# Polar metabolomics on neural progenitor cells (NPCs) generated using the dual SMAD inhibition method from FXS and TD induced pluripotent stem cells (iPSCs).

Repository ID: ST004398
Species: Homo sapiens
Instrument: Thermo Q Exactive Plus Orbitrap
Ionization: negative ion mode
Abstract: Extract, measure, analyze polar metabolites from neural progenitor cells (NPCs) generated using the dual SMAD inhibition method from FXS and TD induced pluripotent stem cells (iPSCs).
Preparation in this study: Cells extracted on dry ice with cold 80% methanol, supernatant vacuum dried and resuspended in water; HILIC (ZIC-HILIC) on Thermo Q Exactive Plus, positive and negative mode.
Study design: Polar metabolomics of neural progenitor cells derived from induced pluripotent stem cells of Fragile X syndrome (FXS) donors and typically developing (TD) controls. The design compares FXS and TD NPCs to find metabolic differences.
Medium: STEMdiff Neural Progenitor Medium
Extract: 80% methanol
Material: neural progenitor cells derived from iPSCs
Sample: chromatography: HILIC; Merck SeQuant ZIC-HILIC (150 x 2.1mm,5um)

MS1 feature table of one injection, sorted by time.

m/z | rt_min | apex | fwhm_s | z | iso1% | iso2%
144.019 | 0.82 | 3.9e5 | 16 | - | - | -
190.061 | 0.82 | 3.9e5 | 39 | - | - | -
267.100 | 0.82 | 3.8e5 | 7 | - | - | -
217.084 | 0.82 | 3.5e5 | 9 | - | - | -
215.068 | 0.82 | 3.5e5 | 14 | - | - | -
187.098 | 0.82 | 3.5e5 | 7 | - | - | -
227.068 | 0.82 | 3.4e5 | 6 | - | - | -
207.088 | 0.82 | 3.3e5 | 17 | - | - | -
215.057 | 0.82 | 2.9e5 | 6 | - | - | -
222.078 | 0.82 | 2.9e5 | 7 | - | - | -
207.052 | 0.82 | 2.8e5 | 6 | - | - | -
188.082 | 0.82 | 2.7e5 | 7 | - | - | -
192.052 | 0.82 | 2.7e5 | 6 | - | - | -
258.100 | 0.82 | 2.7e5 | 7 | - | - | -
268.095 | 0.82 | 2.6e5 | 6 | - | - | -
240.100 | 0.82 | 2.6e5 | 6 | - | - | -
257.079 | 0.82 | 2.4e5 | 4 | - | - | -
175.025 | 0.82 | 2.4e5 | 9 | - | - | -
176.065 | 0.82 | 2.4e5 | 46 | - | - | -
254.116 | 0.82 | 2.3e5 | 7 | - | - | -
195.052 | 0.82 | 2.3e5 | 9 | - | - | -
134.058 | 0.82 | 2.2e5 | 16 | - | - | -
160.087 | 0.82 | 2.1e5 | 9 | - | - | -
129.045 | 0.82 | 2.0e5 | 10 | - | - | -
245.115 | 0.82 | 2.0e5 | 7 | - | - | -
147.074 | 0.82 | 2.0e5 | 14 | - | - | -
221.068 | 0.82 | 2.0e5 | 13 | - | - | -
245.079 | 0.82 | 1.9e5 | 6 | - | - | -
174.086 | 0.82 | 1.9e5 | 16 | - | - | -
195.088 | 0.82 | 1.8e5 | 6 | - | - | -
112.014 | 0.82 | 1.8e5 | 14 | - | - | -
265.084 | 0.82 | 1.8e5 | 4 | - | - | -
198.041 | 0.82 | 1.7e5 | 7 | - | - | -
276.100 | 0.82 | 1.7e5 | 7 | - | - | -
228.100 | 0.82 | 1.4e5 | 9 | - | - | -
307.106 | 0.82 | 1.3e5 | 4 | - | - | -
247.095 | 0.82 | 1.3e5 | 6 | - | - | -
220.083 | 0.83 | 2.9e5 | 7 | - | - | -
150.030 | 0.85 | 1.2e6 | 39 | - | - | -
135.030 | 0.85 | 1.2e6 | 33 | - | - | -
120.019 | 0.85 | 1.2e6 | 32 | - | - | -
152.045 | 0.85 | 1.2e6 | 33 | - | - | -
117.019 | 0.85 | 1.2e6 | 16 | - | - | -
201.077 | 0.85 | 1.0e6 | 16 | - | - | -
188.057 | 0.85 | 9.1e5 | 7 | - | - | -
147.030 | 0.85 | 8.8e5 | 17 | - | - | -
97.003 | 0.85 | 7.9e5 | 16 | - | - | -
196.062 | 0.85 | 7.9e5 | 17 | - | - | -
159.030 | 0.85 | 7.8e5 | 33 | - | - | -
160.062 | 0.85 | 7.3e5 | 39 | - | - | -
169.051 | 0.85 | 6.9e5 | 32 | - | - | -
211.073 | 0.85 | 6.4e5 | 14 | - | - | -
135.019 | 0.85 | 6.3e5 | 17 | - | - | -
118.003 | 0.85 | 6.2e5 | 7 | - | - | -
177.041 | 0.85 | 6.2e5 | 33 | - | - | -
124.014 | 0.85 | 6.2e5 | 6 | - | - | -
137.046 | 0.85 | 5.8e5 | 33 | - | - | -
199.073 | 0.85 | 5.6e5 | 19 | - | - | -
123.030 | 0.85 | 5.6e5 | 7 | - | - | -
109.003 | 0.85 | 5.5e5 | 9 | - | - | -
203.057 | 0.85 | 5.3e5 | 36 | - | - | -
85.003 | 0.85 | 5.2e5 | 7 | - | - | -
143.035 | 0.85 | 5.1e5 | 33 | - | - | -
229.084 | 0.85 | 5.0e5 | 7 | - | - | -
115.050 | 0.85 | 4.9e5 | 90 | - | - | -
185.046 | 0.85 | 4.9e5 | 7 | - | - | -
148.062 | 0.85 | 4.8e5 | 33 | - | - | -
154.061 | 0.85 | 4.5e5 | 16 | - | - | -
189.041 | 0.85 | 4.4e5 | 7 | - | - | -
172.070 | 0.85 | 4.3e5 | 17 | - | - | -
136.014 | 0.85 | 4.2e5 | 33 | - | - | -
79.029 | 0.85 | 4.2e5 | 19 | - | - | -
72.992 | 0.85 | 4.0e5 | 26 | - | - | -
168.040 | 0.85 | 3.6e5 | 9 | - | - | -
93.044 | 0.85 | 3.6e5 | 17 | - | - | -
178.072 | 0.85 | 3.5e5 | 14 | - | - | -
119.035 | 0.85 | 3.5e5 | 34 | - | - | -
149.054 | 0.85 | 3.4e5 | 53 | - | - | -
197.082 | 0.85 | 3.4e5 | 50 | - | - | -
215.093 | 0.85 | 3.4e5 | 10 | - | - | -
112.998 | 0.85 | 3.2e5 | 6 | - | - | -
180.040 | 0.85 | 3.2e5 | 34 | - | - | -
187.081 | 0.85 | 3.1e5 | 40 | - | - | -
186.041 | 0.85 | 3.1e5 | 7 | - | - | -
192.077 | 0.85 | 3.1e5 | 9 | - | - | -
206.068 | 0.85 | 2.9e5 | 32 | - | - | -
164.057 | 0.85 | 2.9e5 | 9 | - | - | -
119.043 | 0.85 | 2.9e5 | 39 | - | - | -
119.048 | 0.85 | 2.8e5 | 49 | - | - | -
163.025 | 0.85 | 2.7e5 | 7 | - | - | -
96.019 | 0.85 | 2.7e5 | 7 | - | - | -
154.025 | 0.85 | 2.6e5 | 16 | - | - | -
137.054 | 0.85 | 2.6e5 | 39 | - | - | -
204.052 | 0.85 | 2.5e5 | 16 | - | - | -
171.030 | 0.85 | 2.5e5 | 7 | - | - | -
170.071 | 0.85 | 2.5e5 | 16 | - | - | -
215.104 | 0.85 | 2.5e5 | 33 | - | - | -
181.051 | 0.85 | 2.4e5 | 7 | - | - | -
216.052 | 0.85 | 2.4e5 | 39 | - | - | -
162.041 | 0.85 | 2.3e5 | 6 | - | - | -
192.041 | 0.85 | 2.3e5 | 32 | - | - | -
194.056 | 0.85 | 2.3e5 | 52 | - | - | -
166.025 | 0.85 | 2.2e5 | 33 | - | - | -
124.998 | 0.85 | 2.2e5 | 6 | - | - | -
151.025 | 0.85 | 2.2e5 | 6 | - | - | -
174.030 | 0.85 | 2.2e5 | 16 | - | - | -
148.014 | 0.85 | 2.2e5 | 10 | - | - | -
181.072 | 0.85 | 2.2e5 | 33 | - | - | -
192.088 | 0.85 | 2.2e5 | 9 | - | - | -
153.066 | 0.85 | 2.1e5 | 34 | - | - | -
93.019 | 0.85 | 2.1e5 | 7 | - | - | -
186.066 | 0.85 | 2.0e5 | 7 | - | - | -
109.051 | 0.85 | 1.9e5 | 16 | - | - | -
199.081 | 0.85 | 1.8e5 | 33 | - | - | -
190.081 | 0.85 | 1.8e5 | 23 | - | - | -
129.029 | 0.85 | 1.7e5 | 23 | - | - | -
209.067 | 0.85 | 1.7e5 | 10 | - | - | -
142.061 | 0.85 | 1.4e5 | 6 | - | - | -
156.040 | 0.87 | 2.2e5 | 33 | - | - | -
139.069 | 0.87 | 1.4e5 | 14 | - | - | -
96.976 | 0.90 | 1.6e5 | 23 | - | - | -
194.905 | 0.92 | 2.7e5 | 57 | - | - | -
270.111 | 0.94 | 2.2e5 | 10 | - | - | -
145.059 | 0.94 | 1.9e5 | 29 | - | - | -
124.039 | 0.94 | 1.9e5 | 17 | - | - | -
300.121 | 0.94 | 1.3e5 | 4 | - | - | -
76.003 | 0.97 | 1.1e6 | 9 | - | - | -
115.014 | 0.97 | 8.0e5 | 19 | - | - | -
76.987 | 0.97 | 7.3e5 | 16 | - | - | -
73.015 | 0.97 | 6.1e5 | 10 | - | - | -
132.029 | 0.97 | 3.0e5 | 11 | - | - | -
127.014 | 0.97 | 2.3e5 | 17 | - | - | -
167.045 | 0.97 | 2.3e5 | 32 | - | - | -
112.003 | 0.97 | 2.2e5 | 39 | - | - | -
129.029 | 0.97 | 2.1e5 | 11 | - | - | -
131.009 | 0.97 | 1.8e5 | 7 | - | - | -
178.081 | 0.97 | 1.8e5 | 20 | - | - | -
209.067 | 0.97 | 1.7e5 | 29 | - | - | -
96.032 | 0.97 | 1.6e5 | 11 | - | - | -
125.054 | 0.97 | 1.6e5 | 13 | - | - | -
83.000 | 0.97 | 1.5e5 | 11 | - | - | -
142.061 | 0.99 | 1.8e5 | 7 | - | - | -
101.034 | 1.04 | 1.9e5 | 36 | - | - | -
240.089 | 1.06 | 3.7e5 | 14 | - | - | -
226.084 | 1.06 | 2.7e5 | 5 | - | - | -
261.111 | 1.06 | 1.6e5 | 4 | - | - | -
211.062 | 1.06 | 1.5e5 | 10 | - | - | -
226.109 | 1.09 | 2.5e5 | 15 | - | - | -
189.089 | 1.09 | 2.4e5 | 20 | - | - | -
197.057 | 1.09 | 2.4e5 | 36 | - | - | -
176.093 | 1.09 | 2.3e5 | 29 | - | - | -
199.098 | 1.09 | 2.1e5 | 14 | - | - | -
181.051 | 1.09 | 2.0e5 | 19 | - | - | -
207.052 | 1.09 | 1.9e5 | 39 | - | - | -
160.087 | 1.09 | 1.6e5 | 10 | - | - | -
129.045 | 1.09 | 1.6e5 | 20 | - | - | -
203.068 | 1.09 | 1.5e5 | 16 | - | - | -
217.109 | 1.09 | 1.4e5 | 7 | - | - | -
156.031 | 1.09 | 1.4e5 | 6 | - | - | -
205.109 | 1.09 | 1.3e5 | 9 | - | - | -
174.049 | 1.11 | 1.4e5 | 7 | - | - | -
195.067 | 1.16 | 1.5e5 | 16 | - | - | -
185.111 | 1.16 | 1.5e5 | 13 | - | - | -
103.029 | 1.16 | 1.4e5 | 19 | - | - | -
170.071 | 1.18 | 1.8e5 | 16 | - | - | -
171.030 | 1.18 | 1.8e5 | 23 | - | - | -
148.014 | 1.18 | 1.7e5 | 29 | - | - | -
225.053 | 1.18 | 1.3e5 | 4 | - | - | -
107.049 | 1.21 | 2.8e5 | 34 | - | - | -
190.081 | 1.21 | 1.6e5 | 24 | - | - | -
120.032 | 1.21 | 1.5e5 | 32 | - | - | -
125.054 | 1.21 | 1.5e5 | 19 | - | - | -
182.963 | 1.21 | 1.3e5 | 37 | - | - | -
84.019 | 1.23 | 4.9e5 | 30 | - | - | -
146.046 | 1.23 | 3.3e5 | 49 | - | - | -
108.027 | 1.23 | 2.1e5 | 9 | - | - | -
101.034 | 1.23 | 1.6e5 | 43 | - | - | -
104.024 | 1.26 | 6.5e5 | 39 | - | - | -
102.018 | 1.26 | 1.5e5 | 27 | - | - | -
162.959 | 1.33 | 2.3e5 | 53 | - | - | -
101.982 | 1.35 | 3.3e5 | 9 | - | - | -
106.036 | 1.35 | 3.0e5 | 14 | - | - | -
106.048 | 1.35 | 2.9e5 | 27 | - | - | -
127.014 | 1.35 | 2.5e5 | 44 | - | - | -
112.998 | 1.35 | 2.2e5 | 16 | - | - | -
142.061 | 1.35 | 2.0e5 | 10 | - | - | -
130.050 | 1.35 | 1.6e5 | 45 | - | - | -
106.029 | 1.35 | 1.6e5 | 6 | - | - | -
134.059 | 1.35 | 1.5e5 | 6 | - | - | -
115.002 | 1.40 | 1.6e5 | 40 | - | - | -
220.101 | 1.40 | 1.6e5 | 38 | - | - | -
96.976 | 1.40 | 1.5e5 | 27 | - | - | -
167.056 | 1.45 | 2.5e5 | 34 | - | - | -
182.056 | 1.45 | 2.3e5 | 40 | - | - | -
188.082 | 1.45 | 1.9e5 | 32 | - | - | -
199.081 | 1.45 | 1.7e5 | 7 | - | - | -
156.041 | 1.45 | 1.7e5 | 7 | - | - | -
195.067 | 1.45 | 1.7e5 | 10 | - | - | -
181.072 | 1.45 | 1.7e5 | 12 | - | - | -
96.019 | 1.45 | 1.6e5 | 7 | - | - | -
